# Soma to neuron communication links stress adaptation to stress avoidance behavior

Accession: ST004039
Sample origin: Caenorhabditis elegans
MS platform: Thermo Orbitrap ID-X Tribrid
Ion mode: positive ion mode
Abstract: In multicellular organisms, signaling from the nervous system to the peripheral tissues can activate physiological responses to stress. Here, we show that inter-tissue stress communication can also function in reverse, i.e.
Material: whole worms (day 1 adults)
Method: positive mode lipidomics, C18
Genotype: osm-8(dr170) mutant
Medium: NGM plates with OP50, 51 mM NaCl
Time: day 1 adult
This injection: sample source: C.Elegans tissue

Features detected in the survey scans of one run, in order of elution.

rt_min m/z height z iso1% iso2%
16.65 756.6711 1.7e5 - - -
16.68 664.5853 5.1e5 1 46 -
16.68 809.6505 1.5e5 - - -
16.68 358.2588 1.5e5 - - -
16.68 369.1886 8.6e4 - - -
16.68 846.6576 8.6e4 - - -
16.70 758.6052 6.8e5 1 55 -
16.70 786.6006 3.8e5 - - -
16.70 674.5718 3.7e5 1 43 -
16.70 781.5350 8.9e4 - - -
16.73 565.5667 7.6e5 1 44 -
16.73 610.6246 6.3e5 1 43 -
16.73 1024.7328 4.1e5 1 60 36
16.73 776.5797 3.4e5 1 47 -
16.73 832.6867 3.1e5 - - -
16.73 782.5668 2.8e5 1 44 -
16.73 623.6198 2.6e5 - - -
16.73 804.6115 2.3e5 1 49 -
16.75 746.6059 8.6e5 1 45 -
16.75 849.7052 4.0e5 1 50 -
16.75 817.6076 1.1e5 - - -
16.78 540.5350 8.5e5 1 32 -
16.78 1492.1679 5.4e5 1 107 45
16.78 706.5745 5.4e5 1 47 -
16.78 822.6423 2.4e5 1 58 -
16.78 833.7107 2.3e5 1 56 -
16.78 283.1542 1.6e5 - - -
16.78 297.1698 1.0e5 - - -
16.78 272.1857 9.9e4 - - -
16.80 782.6493 2.7e5 - - -
16.80 1486.1540 1.8e5 1 114 -
16.80 1462.1578 1.5e5 1 101 -
16.80 845.7177 1.0e5 - - -
16.80 495.2908 8.8e4 - - -
16.80 490.2646 8.7e4 - - -
16.80 777.6480 8.4e4 - - -
16.83 790.6308 6.6e5 1 54 16
16.83 548.5037 6.5e5 1 38 -
16.83 389.2283 9.8e4 - - -
16.86 839.6608 4.6e5 1 62 -
16.86 449.3376 1.6e5 - - -
16.86 461.2856 8.6e4 - - -
16.91 745.6218 2.4e5 1 59 -
16.93 854.6682 3.6e5 1 59 -
16.93 748.5852 1.3e5 - - -
16.96 650.5719 4.0e5 1 41 -
16.96 655.5272 1.0e5 - - -
16.98 718.5745 5.8e5 1 45 -
16.98 624.5925 2.7e5 - - -
16.98 824.6164 1.7e5 - - -
16.98 329.1570 1.2e5 - - -
16.98 871.6872 9.0e4 - - -
17.01 600.5561 7.2e5 - - -
17.01 780.5875 3.4e5 1 41 -
17.01 666.6031 1.9e5 - - -
17.01 459.2201 8.4e4 - - -
17.03 816.6474 5.7e5 - - -
17.03 775.6319 4.5e5 1 56 -
17.03 612.5562 2.6e5 - - -
17.03 643.5272 2.6e5 1 43 -
17.03 617.5115 1.5e5 1 36 -
17.03 997.7427 1.4e5 - - -
17.03 271.1149 8.5e4 - - -
17.06 450.4305 2.9e5 - - -
17.06 746.6083 2.4e5 - - -
17.11 662.5718 5.1e5 1 44 -
17.13 796.5824 2.1e5 - - -
17.16 836.6580 3.4e5 - - -
17.16 410.2747 1.3e5 - - -
17.16 370.2589 1.1e5 - - -
17.16 365.2365 8.9e4 - - -
17.19 766.5714 3.6e5 1 49 -
17.19 812.6162 3.3e5 1 47 -
17.19 576.5713 2.8e5 - - -
17.19 789.6838 1.6e5 - - -
17.19 616.5642 1.6e5 - - -
17.19 480.3167 1.1e5 - - -
17.21 711.6972 5.7e5 1 47 -
17.21 682.6453 5.2e5 1 35 -
17.21 842.6628 3.5e5 1 49 -
17.21 1271.1635 3.3e5 - - -
17.21 826.7493 2.5e5 - - -
17.21 725.7129 2.0e5 - - -
17.21 804.6474 1.9e5 - - -
17.21 516.3165 9.2e4 - - -
17.24 783.6819 6.0e5 1 54 -
17.24 812.7336 5.4e5 1 60 -
17.24 651.5557 3.8e5 1 53 -
17.24 768.6708 3.4e5 1 61 -
17.24 438.2697 1.9e5 - - -
17.24 712.6089 1.5e5 - - -
17.24 1315.1334 1.4e5 - - -
17.24 749.6163 1.3e5 - - -
17.24 374.2901 1.0e5 - - -
17.24 538.3222 1.0e5 - - -
17.24 664.5876 1.0e5 - - -
17.26 691.5481 4.8e5 1 38 -
17.26 714.6245 4.2e5 1 60 -
17.26 669.5665 4.0e5 - - -
17.26 676.5873 3.3e5 1 53 -
17.26 788.6525 2.8e5 1 41 -
17.26 819.6949 1.7e5 - - -
17.29 824.6165 1.0e5 - - -
17.31 678.6001 1.6e5 - - -
17.34 719.6159 7.6e5 1 43 12
17.34 784.7389 6.9e5 1 58 17
17.34 712.6449 6.9e5 - - -
17.34 798.7546 2.2e5 - - -
17.34 770.7228 1.1e5 - - -
17.36 796.6652 6.8e5 1 61 -
17.36 770.6061 2.2e5 1 60 -
17.36 796.5827 1.1e5 - - -
17.36 508.3480 9.4e4 - - -
17.39 859.7340 4.7e5 1 60 -
17.39 438.3488 9.4e4 - - -
17.41 766.5714 3.1e5 1 58 -
17.44 539.5396 2.5e5 - - -
17.44 853.6763 1.9e5 1 54 -
17.44 804.6469 1.0e5 - - -
17.46 800.6161 7.8e5 1 56 -
17.49 638.5718 5.5e5 1 40 -
17.49 759.6371 3.0e5 - - -
17.49 643.5272 2.6e5 1 39 -
17.52 846.7025 6.1e5 1 56 -
17.52 666.6034 9.9e4 - - -
17.54 769.5875 8.5e5 1 47 -
17.54 686.5928 6.6e5 1 45 -
17.54 772.6212 3.8e5 1 44 -
17.54 691.5481 3.0e5 1 41 -
17.54 669.5665 2.6e5 1 39 -
17.54 715.6279 1.1e5 - - -
17.57 620.5975 2.5e5 - - -
17.59 768.5874 7.9e5 - - -
17.59 638.6081 6.5e5 1 47 -
17.59 1492.2046 2.8e5 - - -
17.59 666.5668 2.1e5 - - -
17.62 830.6632 4.5e5 1 48 -
17.62 664.5876 1.3e5 - - -
17.64 841.6872 5.5e5 1 42 -
17.64 870.7389 4.2e5 - - -
17.64 805.6161 3.9e5 - - -
17.64 596.5975 1.9e5 - - -
17.64 626.5718 1.0e5 - - -
17.67 670.6344 7.3e5 - - -
17.67 733.5946 2.3e5 - - -
17.67 692.6163 1.3e5 - - -
17.67 762.6007 1.0e5 - - -
17.69 728.6398 7.6e5 1 43 -
17.69 756.6709 6.6e5 1 56 -
17.69 798.7179 2.2e5 - - -
17.72 826.6320 2.4e5 1 57 -
17.72 780.5878 1.3e5 - - -
17.77 846.7140 4.8e5 - - -
17.77 666.6509 4.4e5 1 48 -
17.77 695.7024 3.6e5 1 45 -
17.77 683.6660 3.3e5 - - -
17.77 1052.7639 2.8e5 - - -
17.77 803.6999 2.6e5 1 57 -
17.77 653.6556 2.4e5 - - -
17.82 657.5428 3.5e5 1 51 -
17.82 680.6185 2.0e5 - - -
17.85 626.5719 9.6e4 - - -
17.87 692.6160 5.2e5 1 46 -
17.87 715.6922 1.9e5 - - -
17.90 760.6214 8.3e5 1 49 14
17.90 640.6241 5.1e5 1 45 -
17.90 611.5720 4.7e5 - - -
17.90 575.5009 4.3e5 - - -
17.90 815.6999 4.3e5 1 45 -
17.90 850.6739 4.1e5 1 54 -
17.90 810.5982 2.1e5 1 54 -
17.90 810.6809 1.7e5 - - -
17.92 758.6057 3.8e5 1 49 -
17.92 680.5823 1.4e5 - - -
17.97 593.5979 3.5e5 1 40 -
17.97 638.6559 1.4e5 - - -
17.97 867.6920 1.2e5 1 72 -
17.97 814.6318 1.1e5 1 57 -
17.97 678.6030 9.0e4 - - -
17.97 818.6631 8.4e4 - - -
18.00 860.7181 4.1e5 1 68 -
18.00 377.2284 1.1e5 - - -
18.02 773.6529 8.4e4 - - -
18.07 877.7363 2.4e5 1 67 -
18.10 760.6213 6.8e5 - - -
18.12 568.5662 3.2e5 1 38 -
18.12 844.6783 1.3e5 - - -
18.15 772.6234 7.5e5 1 52 -
18.15 640.5875 5.5e5 1 44 -
18.15 645.5428 2.4e5 - - -
18.18 610.6132 7.9e5 1 47 -
18.18 775.6423 2.5e5 - - -
18.18 824.6137 1.1e5 - - -
18.20 842.7075 5.0e5 - - -
18.20 600.5560 4.0e5 - - -
18.20 668.5823 2.6e5 - - -
18.23 619.5270 2.7e5 - - -
18.23 402.2850 2.4e5 1 30 -
18.23 376.2693 2.4e5 - - -
18.23 444.2955 1.9e5 - - -
